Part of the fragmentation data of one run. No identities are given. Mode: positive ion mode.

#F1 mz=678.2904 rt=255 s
147.0912 999
359.1002 184
678.2900 532

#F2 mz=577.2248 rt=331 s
114.0369 117
144.0658 100
160.0424 999
162.0756 208
176.0706 244
217.0641 138
220.0433 77
335.1063 95
337.1404 55
577.2231 227

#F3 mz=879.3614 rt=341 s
227.0656 53
627.7830 115
868.8665 125
879.3570 999

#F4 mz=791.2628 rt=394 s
160.0428 999
176.0711 89
217.0641 211
266.1027 58
335.1068 216
367.1326 212
425.1373 752

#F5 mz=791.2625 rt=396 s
160.0427 999
176.0707 74
217.0642 202
220.0433 90
266.1022 91
335.1065 255
367.1323 186
425.1375 747

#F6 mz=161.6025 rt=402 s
70.0639 42
87.0258 165
114.0369 999
160.0424 675

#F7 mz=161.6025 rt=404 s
87.0262 230
114.0370 999
160.0429 643

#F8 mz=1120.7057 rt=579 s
86.0968 544
120.0807 999
136.0756 766
183.1499 394
223.0207 705
244.0952 323
326.1704 587

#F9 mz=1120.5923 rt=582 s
86.0963 822
120.0801 999
136.0755 843
183.1489 550
223.0208 724
244.0925 555
315.1310 674

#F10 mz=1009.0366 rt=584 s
86.0963 999
120.0814 884
223.0210 852
315.1286 193
336.0678 256
737.3818 240

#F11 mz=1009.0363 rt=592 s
86.0960 118
120.0807 97
223.0207 127
315.1309 33
326.1709 32
336.0694 56
737.3824 44
1009.0366 999

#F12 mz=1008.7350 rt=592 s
86.0962 999
120.0812 897
223.0210 845
336.0686 281

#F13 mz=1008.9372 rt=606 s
86.0963 999
223.0211 904
1007.3406 319

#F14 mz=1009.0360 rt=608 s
86.0959 999
223.0211 836
1007.3412 346

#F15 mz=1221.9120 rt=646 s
102.0547 313
183.0765 140
201.1240 193
241.0828 404
288.1563 407
312.1197 694
329.1836 221
385.2352 167
423.1522 185
441.1623 999
528.1950 261
755.3203 298

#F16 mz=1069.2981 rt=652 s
84.0443 342
86.0960 639
120.0807 999
173.1296 412
201.1242 474
216.0990 762
241.0829 544
259.0929 532
276.1364 258
288.1557 485
312.1192 667
441.1623 438

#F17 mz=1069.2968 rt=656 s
84.0442 287
86.0963 669
120.0805 999
173.1283 549
201.1236 500
216.0970 722
241.0818 469
288.1545 474
312.1201 443
441.1625 331

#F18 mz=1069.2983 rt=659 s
84.0441 439
101.0706 513
120.0805 971
201.1249 405
216.0987 999
259.0939 465
288.1564 307
312.1209 523

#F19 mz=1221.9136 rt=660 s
102.0556 360
201.1230 236
216.0973 409
259.0933 466
288.1558 513
312.1190 946
329.1840 387
379.1625 247
441.1612 999
528.1943 366

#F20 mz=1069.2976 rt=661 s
84.0439 418
86.0961 617
120.0801 999
173.1279 587
201.1239 599
216.0988 943
259.0931 459
276.1359 261
288.1555 393
312.1196 639
329.1831 319
441.1586 472

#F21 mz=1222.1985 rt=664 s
441.1628 107
755.3204 60
1219.7709 50
1222.2002 999

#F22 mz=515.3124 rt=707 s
104.1063 999
146.9811 183
184.0730 43
459.2479 304
515.3125 481

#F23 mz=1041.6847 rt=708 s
104.1067 795
184.0733 999
496.3400 621
546.3557 458
1039.6671 49
1041.6871 871

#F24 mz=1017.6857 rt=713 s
104.1064 168
184.0733 999
496.3398 175
522.3554 60
1017.6865 339

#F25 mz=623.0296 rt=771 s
184.0729 745
331.9532 251
393.9706 293
475.9936 343
540.0054 657
623.0305 999

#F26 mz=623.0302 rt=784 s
184.0732 948
331.9543 250
393.9711 448
540.0059 664
623.0319 999

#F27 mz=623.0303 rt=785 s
184.0734 999
393.9699 290
540.0070 507
623.0318 825

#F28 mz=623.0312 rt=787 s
184.0734 947
393.9715 299
455.9845 225
540.0056 558
623.0317 999

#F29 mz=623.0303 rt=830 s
184.0730 999
393.9689 311
540.0054 691
623.0326 864

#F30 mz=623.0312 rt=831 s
184.0730 999
393.9698 210
415.9723 188
540.0060 379
623.0320 580

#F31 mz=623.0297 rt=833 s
184.0733 999
331.9542 237
393.9725 351
455.9862 214
540.0067 696
623.0317 918

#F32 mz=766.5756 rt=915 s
86.0959 42
184.0734 999
766.5713 238

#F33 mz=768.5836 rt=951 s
86.0961 120
184.0735 999
766.5726 102
768.5838 322

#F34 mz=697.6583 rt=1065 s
86.0961 41
184.0730 999
360.3227 365

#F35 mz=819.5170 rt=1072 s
86.0966 48
184.0739 999
429.2403 921

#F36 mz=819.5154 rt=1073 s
86.0961 52
184.0734 999
429.2398 784

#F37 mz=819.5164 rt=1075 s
184.0736 999
429.2407 812

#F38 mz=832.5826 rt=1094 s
184.0736 999
832.5803 398

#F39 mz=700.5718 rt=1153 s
184.0734 999
264.2689 260
682.5607 66

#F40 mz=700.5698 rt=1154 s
184.0735 999
264.2690 290
682.5601 62

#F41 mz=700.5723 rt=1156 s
86.0961 50
184.0734 999
264.2690 236
682.5599 57

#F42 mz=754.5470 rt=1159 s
86.0969 123
184.0736 999
754.5384 192

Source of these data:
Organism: Mus musculus
Mass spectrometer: impact II
Preparation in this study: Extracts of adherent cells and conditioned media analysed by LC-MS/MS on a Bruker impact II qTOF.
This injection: treatment: exposed to B. thailandensis; strain: LA-4; material: cells; time: 3 h post exposure
Data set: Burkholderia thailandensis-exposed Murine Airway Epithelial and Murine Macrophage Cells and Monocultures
